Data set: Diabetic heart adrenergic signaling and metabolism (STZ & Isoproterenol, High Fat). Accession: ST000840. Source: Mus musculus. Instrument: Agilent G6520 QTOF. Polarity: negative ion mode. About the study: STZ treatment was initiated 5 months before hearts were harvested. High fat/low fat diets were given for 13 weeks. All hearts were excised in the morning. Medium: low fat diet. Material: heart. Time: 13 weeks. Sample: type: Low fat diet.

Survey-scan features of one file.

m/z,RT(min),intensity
112.048,2.65,3.3e3
749.513,2.65,1.2e3
116.961,2.65,1.0e3
498.920,2.65,9.9e2
874.555,2.65,9.1e2
848.481,2.67,3.7e3
265.037,2.67,1.4e3
864.452,2.67,8.5e2
380.967,2.67,7.9e2
172.954,2.69,2.4e3
698.504,2.69,8.0e2
258.916,2.70,1.2e3
873.570,2.70,9.0e2
849.483,2.72,1.9e3
136.887,2.72,8.0e2
600.223,2.73,8.1e2
852.495,2.73,7.8e2
248.967,2.75,1.4e3
514.285,2.75,9.2e2
851.490,2.75,8.4e2
302.060,2.77,3.6e3
200.052,2.77,1.9e3
301.015,2.77,1.7e3
233.070,2.77,1.1e3
283.104,2.77,1.0e3
331.260,2.78,1.4e3
322.985,2.78,1.4e3
282.033,2.80,2.3e3
304.057,2.80,1.5e3
152.032,2.82,1.3e3
245.063,2.82,9.9e2
199.033,2.82,9.5e2
110.023,2.83,2.9e3
519.103,2.83,9.8e2
495.108,2.83,9.2e2
465.329,2.85,1.0e3
600.211,2.87,2.7e3
640.183,2.87,2.0e3
604.210,2.87,1.2e3
818.596,2.87,8.4e2
284.259,2.88,1.4e3
548.264,2.88,1.0e3
407.147,2.88,1.0e3
223.021,2.88,7.9e2
494.313,2.88,7.8e2
326.103,2.90,2.4e3
578.240,2.90,2.0e3
266.084,2.90,2.0e3
1087.495,2.90,8.8e2
598.199,2.92,3.4e3
329.242,2.92,3.0e3
523.256,2.92,1.1e3
146.025,2.92,1.0e3
305.241,2.92,9.2e2
592.352,2.92,9.0e2
1129.481,2.92,8.3e2
819.584,2.92,8.1e2
599.216,2.93,2.9e3
1047.530,2.93,1.9e3
606.270,2.93,1.7e3
214.044,2.93,1.6e3
265.035,2.93,7.9e2
558.227,2.95,4.1e3
460.273,2.95,3.6e3
465.118,2.95,1.1e3
579.239,2.95,9.4e2
196.033,2.97,3.9e3
479.174,2.97,2.2e3
208.066,2.97,1.1e3
987.559,2.97,1.0e3
576.206,2.97,9.8e2
968.475,2.97,9.6e2
574.200,2.97,8.9e2
946.496,2.97,8.1e2
522.250,2.98,2.9e3
504.298,2.98,2.4e3
1001.539,2.98,2.4e3
1027.552,2.98,2.4e3
351.213,2.98,1.8e3
140.011,2.98,1.4e3
271.092,2.98,1.3e3
987.568,2.98,1.0e3
1028.554,2.98,8.7e2
1003.557,3.00,3.4e3
1005.573,3.00,2.7e3
241.067,3.00,2.4e3
395.248,3.00,2.0e3
461.278,3.00,1.2e3
241.211,3.00,9.3e2
321.202,3.02,3.3e3
425.244,3.02,1.9e3
498.250,3.02,1.6e3
439.268,3.02,1.3e3
458.256,3.02,1.0e3
999.525,3.02,9.0e2
1023.527,3.02,8.8e2
337.198,3.03,3.4e3
534.229,3.03,2.4e3
977.545,3.03,1.9e3
168.985,3.03,1.9e3
